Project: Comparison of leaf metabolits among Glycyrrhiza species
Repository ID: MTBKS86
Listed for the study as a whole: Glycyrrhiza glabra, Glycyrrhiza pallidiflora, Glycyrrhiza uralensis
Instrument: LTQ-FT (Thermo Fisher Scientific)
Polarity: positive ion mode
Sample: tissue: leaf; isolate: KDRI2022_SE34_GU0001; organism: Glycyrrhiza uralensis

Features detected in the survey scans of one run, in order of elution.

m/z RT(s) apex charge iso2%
399.206 2478 8.0e4 1 -
591.207 2478 2.8e4 2 -
421.199 2478 2.3e4 - -
814.409 2478 2.2e4 1 -
1009.521 2478 1.9e4 2 -
399.212 2479 3.8e4 1 -
814.437 2479 2.5e4 1 -
309.999 2480 3.9e4 - -
936.460 2480 2.6e4 1 -
941.414 2480 2.4e4 1 -
611.288 2480 2.1e4 - -
819.409 2480 1.9e4 - -
941.451 2480 1.9e4 1 -
883.470 2482 3.7e4 1 -
936.496 2482 2.4e4 1 -
918.506 2482 2.3e4 - -
1020.612 2482 1.7e4 - -
463.209 2484 2.0e4 - -
1069.483 2486 8.5e4 1 26
458.254 2486 8.3e4 1 -
357.117 2486 4.6e4 - -
534.780 2486 3.4e4 2 -
417.134 2486 1.9e4 - -
1069.530 2487 8.1e4 1 -
534.760 2487 2.9e4 2 -
910.298 2487 2.4e4 2 -
1091.463 2487 2.1e4 1 -
301.064 2487 1.9e4 - -
797.355 2487 1.7e4 - -
301.071 2488 9.0e4 1 -
467.279 2488 2.0e4 - -
358.141 2490 9.4e4 1 -
732.234 2490 4.1e4 2 -
554.170 2490 3.4e4 2 -
358.121 2490 1.8e4 - -
380.032 2491 4.9e4 - -
551.283 2491 2.2e4 - -
957.446 2492 2.9e4 1 -
676.391 2492 1.9e4 1 -
1105.521 2494 3.5e4 1 -
381.205 2494 3.3e4 - -
721.416 2494 2.5e4 - -
681.346 2494 1.7e4 - -
775.468 2495 8.6e4 - -
385.118 2495 7.3e4 1 -
399.217 2495 6.4e4 - -
774.450 2495 4.0e4 1 -
774.425 2495 3.7e4 1 -
397.201 2495 3.4e4 - -
957.408 2495 2.2e4 - -
780.409 2495 1.8e4 - -
641.354 2495 1.7e4 - -
952.452 2496 2.4e4 1 -
952.491 2496 1.8e4 - -
899.465 2498 1.7e4 - -
381.206 2499 6.6e4 - -
329.139 2499 5.2e4 - -
959.474 2499 1.7e4 - -
371.103 2500 3.3e4 1 -
1036.607 2500 3.0e4 - -
371.109 2500 2.1e4 - -
1042.566 2500 1.8e4 - -
1023.486 2500 1.7e4 1 -
1041.562 2504 4.0e4 - -
399.212 2504 4.0e4 - -
355.117 2504 2.8e4 - -
939.457 2504 2.0e4 1 -
397.201 2506 6.2e4 1 14
308.001 2506 6.0e4 - -
467.279 2506 6.0e4 - -
819.409 2506 5.3e4 1 -
814.437 2506 4.2e4 1 -
814.409 2506 4.2e4 1 -
376.034 2506 3.6e4 - -
399.222 2506 3.3e4 - -
1007.492 2506 2.9e4 - -
713.260 2506 2.4e4 1 -
730.396 2506 2.2e4 - -
400.216 2506 1.9e4 - -
765.437 2507 9.0e4 1 -
384.215 2507 5.0e4 - -
416.232 2507 5.0e4 - -
811.447 2507 4.9e4 1 -
327.159 2507 4.6e4 - -
405.204 2507 3.8e4 - -
803.414 2507 2.3e4 - -
421.199 2507 2.0e4 - -
991.497 2507 1.9e4 1 -
259.095 2507 1.9e4 - -
259.097 2509 8.4e4 - -
355.118 2509 7.8e4 1 -
779.405 2509 6.8e4 1 -
779.380 2509 6.6e4 1 -
327.159 2509 5.6e4 - -
315.152 2509 4.9e4 1 -
247.097 2509 3.7e4 - -
739.427 2509 3.4e4 1 -
259.092 2509 2.9e4 - -
679.330 2509 2.2e4 - -
376.043 2509 2.1e4 - -
674.375 2509 2.1e4 - -
806.491 2509 2.1e4 - -
623.343 2509 2.1e4 - -
389.699 2509 2.0e4 - -
711.353 2509 1.9e4 1 -
610.275 2509 1.9e4 - -
389.710 2509 1.8e4 - -
311.995 2511 1.9e4 - -
331.081 2511 1.8e4 - -
693.346 2513 5.3e4 1 -
463.212 2513 4.2e4 - -
772.407 2513 3.9e4 1 -
415.211 2513 3.0e4 - -
480.238 2513 2.3e4 - -
432.238 2513 1.9e4 - -
934.502 2513 1.7e4 - -
374.196 2514 6.0e4 - -
688.392 2514 3.4e4 - -
1084.570 2514 2.4e4 1 -
653.353 2514 2.0e4 - -
730.359 2514 1.9e4 - -
236.184 2514 1.7e4 - -
308.001 2516 6.1e4 - -
1067.544 2516 4.6e4 1 -
1101.697 2516 2.8e4 - -
551.410 2516 1.9e4 - -
379.181 2518 7.7e4 - -
379.187 2518 4.5e4 - -
874.554 2518 2.6e4 - -
397.696 2518 2.3e4 - -
395.228 2518 2.0e4 - -
795.400 2520 9.6e4 1 -
790.445 2520 9.2e4 1 -
583.312 2520 4.8e4 - -
737.412 2520 4.3e4 1 -
755.423 2520 4.2e4 1 -
395.219 2520 3.2e4 - -
395.230 2520 2.8e4 - -
773.433 2520 2.2e4 - -
397.707 2520 2.1e4 - -
397.704 2520 1.8e4 - -
235.181 2522 8.9e4 - -
1039.521 2522 2.3e4 - -
1061.530 2522 1.7e4 - -
385.128 2524 6.8e4 1 -
347.191 2524 2.7e4 2 -
349.669 2524 2.5e4 - -
1040.051 2524 2.0e4 - -
353.269 2527 8.8e4 1 -
1370.769 2527 8.6e4 - -
699.345 2527 7.9e4 - -
497.311 2527 7.6e4 - -
1375.724 2527 7.5e4 1 -
515.322 2527 6.4e4 1 -
879.509 2527 3.4e4 - -
347.201 2527 3.1e4 2 -
415.212 2527 3.0e4 - -
338.679 2527 2.9e4 - -
1285.649 2527 2.7e4 1 -
678.367 2527 2.7e4 - -
338.688 2527 2.5e4 - -
343.154 2527 2.4e4 - -
564.296 2527 2.3e4 - -
385.118 2527 2.1e4 - -
349.679 2527 1.9e4 - -
309.991 2527 1.7e4 - -
353.260 2527 1.7e4 - -
1075.586 2529 9.3e4 1 -
347.192 2529 3.4e4 2 -
381.205 2529 3.3e4 - -
1097.567 2529 2.1e4 - -
397.201 2529 2.1e4 2 -
1092.612 2529 2.0e4 - -
432.238 2529 1.9e4 - -
469.354 2529 1.8e4 - -
822.487 2532 3.6e4 - -
235.181 2534 8.7e4 - -
827.441 2534 4.1e4 1 -
936.518 2534 1.7e4 - -
416.243 2535 6.9e4 - -
325.144 2535 3.2e4 - -
1007.491 2535 2.7e4 1 -
343.154 2535 2.4e4 - -
381.196 2535 2.0e4 1 -
814.454 2535 1.8e4 1 -
713.260 2535 1.7e4 - -
235.181 2537 8.8e4 - -
308.001 2537 5.7e4 - -
399.213 2537 5.0e4 1 -
463.212 2537 3.9e4 1 -
480.238 2537 3.5e4 - -
1010.023 2537 1.9e4 - -
1125.686 2538 4.5e4 - -
890.549 2540 8.6e4 1 14
895.504 2540 7.2e4 1 16
617.317 2540 3.7e4 - -
403.226 2540 2.6e4 - -
540.613 2540 2.2e4 - -
769.323 2540 1.9e4 1 -
895.451 2540 1.7e4 1 -
